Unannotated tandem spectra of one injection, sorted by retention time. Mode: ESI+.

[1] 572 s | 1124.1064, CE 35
    [1080.5072 67]
    [1013.5842 43]
    [891.1455 100]
    [879.2290 74]
    [768.2872 38]

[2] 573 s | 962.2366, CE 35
    [918.7857 94]
    [917.2858 100]
    [893.3589 26]
    [603.1191 37]

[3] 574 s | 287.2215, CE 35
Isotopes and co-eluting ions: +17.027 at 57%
    [269.1226 100]
    [259.2939 32]
    [245.9298 26]
    [244.8083 6]
    [243.2612 6]
    [230.9293 10]
    [229.0867 9]
    [227.2722 10]
    [217.2335 24]
    [157.0049 6]
    [149.1071 17]
    [142.0685 16]
    [123.1046 7]

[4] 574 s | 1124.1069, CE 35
    [992.1288 100]
    [790.0198 36]
    [675.4944 13]

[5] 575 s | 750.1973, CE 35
    [737.2936 43]
    [732.3799 100]
    [441.5615 55]

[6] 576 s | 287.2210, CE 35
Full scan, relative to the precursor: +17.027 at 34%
    [269.0598 100]
    [259.2908 20]
    [250.0774 8]
    [241.2624 21]
    [223.0076 11]
    [179.1368 22]
    [171.1178 31]
    [151.0291 13]

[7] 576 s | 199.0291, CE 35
    [180.9733 100]
    [179.2130 7]
    [163.2125 38]
    [161.1099 7]
    [158.0122 89]
    [138.9595 6]
    [134.9023 13]
    [128.1136 7]
    [122.1617 7]
    [121.0123 20]
    [113.8948 10]
    [109.0100 5]
    [106.9730 11]
    [101.0072 5]
    [96.9677 82]
    [95.9278 9]
    [94.8916 28]
    [92.9390 25]
    [84.9570 11]
    [82.9694 32]
    [80.9916 13]
    [69.0020 11]

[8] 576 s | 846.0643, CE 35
    [726.8847 100]
    [587.5602 57]
    [517.3444 66]

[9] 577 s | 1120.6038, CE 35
    [1054.0115 69]
    [1031.6454 100]
    [990.1068 85]
    [878.2378 27]
    [592.5343 38]
    [543.0355 25]
    [399.2617 30]

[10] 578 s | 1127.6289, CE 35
    [1118.0970 100]
    [1112.8604 92]
    [1047.4285 21]
    [763.4204 19]
    [591.4039 54]
    [501.5861 34]

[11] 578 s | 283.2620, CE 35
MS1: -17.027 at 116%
    [266.1652 15]
    [265.1111 100]
    [252.2560 7]
    [247.2460 25]
    [241.9225 20]
    [241.0946 13]
    [237.2053 7]
    [219.1078 5]
    [213.0659 17]
    [198.9892 9]
    [181.0946 4]
    [177.0342 10]
    [162.8739 5]
    [157.0498 13]
    [149.0130 11]
    [132.8612 13]
    [94.9740 6]
    [92.8900 5]

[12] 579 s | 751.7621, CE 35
    [706.3488 100]
    [660.4973 42]
    [568.8012 50]
    [399.4334 38]

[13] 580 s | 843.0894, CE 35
    [806.5423 93]
    [628.7361 34]
    [324.2530 100]

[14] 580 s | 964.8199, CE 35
    [947.5218 100]
    [938.6320 75]
    [834.5858 76]
    [400.4727 18]

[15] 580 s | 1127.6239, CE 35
    [1084.3123 100]
    [670.2673 53]

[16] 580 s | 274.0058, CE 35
    [259.9848 78]
    [256.1393 68]
    [253.0641 43]
    [232.7752 86]
    [228.2411 78]
    [204.0867 100]
    [185.0013 87]
    [177.1570 26]
    [145.1028 30]
    [143.9605 54]
    [93.1018 68]

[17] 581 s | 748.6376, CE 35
    [730.2043 100]
    [712.8339 37]
    [707.5013 47]
    [683.1686 56]
    [323.0500 19]
    [262.1314 86]

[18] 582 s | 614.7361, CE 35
    [597.2792 100]
    [588.3450 18]
    [572.9645 23]
    [567.9277 78]
    [543.0875 85]
    [507.7669 20]

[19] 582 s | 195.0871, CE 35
    [177.1112 9]
    [151.0939 9]
    [137.9854 100]
    [132.9513 8]
    [88.9631 7]

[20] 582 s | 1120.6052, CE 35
    [1076.2664 100]
    [344.5671 37]

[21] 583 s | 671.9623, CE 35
    [662.4338 70]
    [654.1885 55]
    [636.8105 9]
    [630.6544 22]
    [379.1381 17]
    [201.7989 9]
    [197.1210 100]

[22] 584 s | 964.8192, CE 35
    [946.7959 100]
    [866.5760 72]
    [859.3777 77]
    [680.3307 90]
    [505.8350 72]

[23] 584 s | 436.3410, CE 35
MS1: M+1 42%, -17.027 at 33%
    [418.1278 8]
    [394.6991 6]
    [391.0541 100]

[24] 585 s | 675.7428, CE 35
    [657.8626 100]
    [652.8747 54]
    [614.7604 55]

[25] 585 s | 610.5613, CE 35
    [597.1322 98]
    [592.8441 94]
    [592.0625 100]
    [563.9191 33]
    [549.1924 39]
    [465.9384 11]
    [371.2534 52]
    [355.1896 74]

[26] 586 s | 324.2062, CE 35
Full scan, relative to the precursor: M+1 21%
    [268.2087 100]

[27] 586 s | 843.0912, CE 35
    [834.5691 93]
    [751.1406 100]

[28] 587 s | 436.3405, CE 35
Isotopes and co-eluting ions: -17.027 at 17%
    [406.9876 5]
    [391.0629 100]
    [259.7514 4]
    [227.1557 7]

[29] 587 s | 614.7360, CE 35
    [595.9166 19]
    [572.8727 31]
    [559.2646 100]
    [496.8937 8]

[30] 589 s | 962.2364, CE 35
    [952.4575 100]
    [926.4348 61]
    [853.3927 72]

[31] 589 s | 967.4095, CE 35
    [836.6187 38]
    [652.0593 100]
    [485.8568 70]

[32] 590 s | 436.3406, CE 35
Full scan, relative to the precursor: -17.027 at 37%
    [428.4737 6]
    [390.9721 100]

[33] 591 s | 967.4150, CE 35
    [958.0385 36]
    [937.7951 100]
    [934.7907 34]
    [879.7281 98]
    [443.0247 53]

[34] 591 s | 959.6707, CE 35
    [941.3644 60]
    [914.8331 47]
    [856.8480 23]
    [826.2610 18]
    [669.3893 75]
    [439.4439 38]
    [415.1187 100]

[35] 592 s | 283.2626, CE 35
    [267.0942 5]
    [264.9701 100]
    [255.1396 16]
    [247.2045 32]
    [242.0550 17]
    [225.2350 18]
    [208.8180 12]
    [177.0941 4]
    [169.1661 19]
    [153.1480 8]
    [151.0206 9]
    [139.0447 7]
    [125.1484 8]
    [123.0811 8]
    [110.8628 19]

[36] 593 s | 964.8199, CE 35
    [922.4741 53]
    [884.6347 100]
    [802.2138 32]
    [800.4162 75]
    [606.2260 84]

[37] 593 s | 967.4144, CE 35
    [922.0182 71]
    [877.4611 17]
    [650.8998 99]
    [477.3860 100]

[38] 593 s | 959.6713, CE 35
    [941.7237 68]
    [921.2714 65]
    [684.8967 100]
    [433.0622 84]
    [416.2092 34]

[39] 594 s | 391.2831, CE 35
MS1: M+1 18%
    [370.4021 13]
    [369.0482 17]
    [359.0459 4]
    [351.2855 48]
    [347.1788 29]
    [324.8492 12]
    [319.9683 13]
    [318.2452 13]
    [297.1126 5]
    [279.8852 100]
    [279.0305 31]
    [276.0412 7]
    [261.8414 39]
    [260.7782 24]
    [252.1088 8]
    [178.8436 8]
    [150.0404 23]
    [148.8693 81]
    [114.1032 8]

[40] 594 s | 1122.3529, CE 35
    [1111.1960 5]
    [991.1267 25]
    [990.0641 100]
    [891.2651 10]
    [890.0409 18]
    [877.9592 56]
    [858.1234 6]
    [790.1473 7]
    [779.0292 6]
    [778.1135 8]
    [678.0601 5]
    [665.9020 5]
    [566.3079 9]
    [454.8081 6]

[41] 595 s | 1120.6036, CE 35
    [1089.3162 100]
    [1082.1011 73]
    [778.3636 94]

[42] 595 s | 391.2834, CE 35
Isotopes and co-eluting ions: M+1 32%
    [350.9512 5]
    [346.2578 6]
    [336.2686 19]
    [280.0134 82]
    [278.9194 42]
    [262.0151 26]
    [261.3293 49]
    [260.0816 33]
    [244.8452 4]
    [167.8782 17]
    [166.9680 15]
    [150.0433 38]
    [148.9326 100]

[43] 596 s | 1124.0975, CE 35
    [993.3179 57]
    [964.1239 100]
    [906.4213 45]

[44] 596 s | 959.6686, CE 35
    [941.6766 100]
    [930.9070 90]
    [874.3818 47]
    [432.2928 32]

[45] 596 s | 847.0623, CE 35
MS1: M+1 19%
    [838.3076 100]
    [814.3185 60]
    [809.7329 75]
    [675.8390 51]
    [631.2361 24]
    [462.3676 39]

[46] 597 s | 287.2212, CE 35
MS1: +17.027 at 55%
    [269.1447 100]
    [264.0313 5]
    [245.1795 16]
    [241.9930 11]
    [229.1246 21]
    [226.9246 16]
    [226.1267 17]
    [225.0046 15]
    [216.7823 18]
    [215.1707 9]
    [211.2254 9]
    [187.1387 8]
    [182.8235 9]
    [163.1418 5]
    [149.1970 11]
    [135.0958 15]
    [125.1491 9]

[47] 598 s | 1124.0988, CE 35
    [892.0511 100]
    [458.2925 86]

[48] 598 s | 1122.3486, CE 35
    [991.0046 58]
    [989.9767 100]
    [890.0631 74]
    [879.1029 19]
    [878.2649 22]
    [858.2245 10]
    [778.7688 5]
    [777.9124 24]
    [747.8705 17]
    [679.2082 7]
    [678.0522 23]
    [666.1393 33]
    [654.0004 12]
    [643.8397 7]
    [554.3232 24]
    [454.3023 15]
    [349.1912 4]

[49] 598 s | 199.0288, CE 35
    [181.0732 70]
    [180.1933 56]
    [162.9167 74]
    [152.9510 29]
    [138.8892 72]
    [138.1304 36]
    [129.1684 25]
    [128.1021 53]
    [121.9936 14]
    [121.0244 100]
    [114.0967 35]
    [111.0490 55]
    [109.0228 33]
    [106.8592 51]
    [97.9723 15]
    [97.0560 51]
    [96.1298 42]
    [94.9230 13]
    [93.9985 64]
    [84.0004 24]
    [83.0514 58]
    [80.9181 41]

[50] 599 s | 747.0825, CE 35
    [732.9315 31]
    [716.4335 63]
    [707.6327 57]
    [359.0535 100]

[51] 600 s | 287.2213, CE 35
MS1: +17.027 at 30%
    [275.3135 77]
    [269.0494 100]
    [243.0768 15]
    [241.0519 19]
    [224.8050 100]
    [222.9786 28]
    [217.2214 10]
    [199.2569 87]
    [187.0833 71]
    [185.1941 27]
    [174.8654 12]
    [162.9973 19]
    [148.8108 41]
    [108.8426 28]

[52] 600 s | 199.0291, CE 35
    [180.9887 36]
    [170.9659 16]
    [164.0998 9]
    [163.1005 39]
    [158.0589 100]
    [154.1165 8]
    [135.9233 20]
    [135.1425 6]
    [131.0021 5]
    [129.0195 9]
    [126.0560 6]
    [120.9885 13]
    [111.0118 64]
    [109.0051 5]
    [104.9034 11]
    [97.9833 24]
    [96.0131 6]
    [93.0045 25]
    [83.8828 8]
    [83.0172 24]
    [80.9427 22]
    [69.0879 18]

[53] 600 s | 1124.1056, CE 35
    [1105.1459 100]
    [992.5144 95]
    [990.9326 75]
    [990.0433 21]
    [790.3937 9]
    [780.1556 22]
    [337.3293 21]

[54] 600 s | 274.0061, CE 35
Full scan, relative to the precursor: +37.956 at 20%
    [256.2440 100]
    [245.9948 15]
    [245.0728 5]
    [233.0083 69]
    [232.1205 10]
    [231.1502 21]
    [227.7935 17]
    [218.1655 7]
    [217.0081 43]
    [213.1562 7]
    [211.0947 29]
    [203.0135 17]
    [201.1089 46]
    [199.2221 24]
    [191.0283 12]
    [189.2430 7]
    [164.0955 8]
    [163.1553 7]
    [149.9924 13]
    [148.9231 9]
    [148.1864 8]
    [145.1516 13]

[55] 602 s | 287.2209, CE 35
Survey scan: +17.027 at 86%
    [278.1981 9]
    [275.7701 100]
    [249.1871 60]
    [225.1951 33]
    [185.1386 43]
    [144.9487 24]
    [80.1017 15]

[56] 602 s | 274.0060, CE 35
    [265.0934 10]
    [263.0687 47]
    [260.8013 35]
    [255.9550 85]
    [255.0552 100]
    [244.9624 28]
    [232.8205 33]
    [189.2401 10]
    [186.1256 16]
    [173.0348 8]
    [152.1922 10]
    [109.0165 24]

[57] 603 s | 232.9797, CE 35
    [217.9305 9]
    [209.8414 7]
    [191.8813 100]

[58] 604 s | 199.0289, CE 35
    [189.8802 7]
    [183.9874 6]
    [180.9928 27]
    [180.1350 10]
    [178.0693 6]
    [164.1511 14]
    [163.1252 25]
    [158.0175 100]
    [152.8766 5]
    [142.0948 13]
    [137.9453 6]
    [136.9519 9]
    [128.1529 17]
    [124.9965 13]
    [124.0642 18]
    [121.9600 7]
    [110.9784 40]
    [107.0557 31]
    [100.0277 7]
    [95.0763 15]
    [82.9732 28]
    [80.9179 19]

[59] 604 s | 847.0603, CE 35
    [828.8501 54]
    [810.7068 76]
    [800.9151 53]
    [779.1133 100]
    [744.9659 34]
    [594.8972 53]
    [561.8790 55]
    [492.5229 55]
    [268.1771 22]
    [245.0539 24]

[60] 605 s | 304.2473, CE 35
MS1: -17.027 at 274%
    [287.0177 62]
    [286.1871 27]
    [280.8736 31]
    [280.2137 37]
    [274.1578 7]
    [264.0709 5]
    [262.8587 100]
    [259.0794 21]

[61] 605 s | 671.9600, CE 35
    [530.2802 28]
    [192.4451 100]

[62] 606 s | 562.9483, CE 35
    [545.9888 28]
    [545.0820 69]
    [521.7225 13]
    [516.9595 100]

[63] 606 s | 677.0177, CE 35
    [621.2444 100]
    [589.1693 35]
    [343.4921 12]

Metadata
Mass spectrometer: LTQ-FT (Thermo Fisher Scientific)
Sample: blank injection
Title: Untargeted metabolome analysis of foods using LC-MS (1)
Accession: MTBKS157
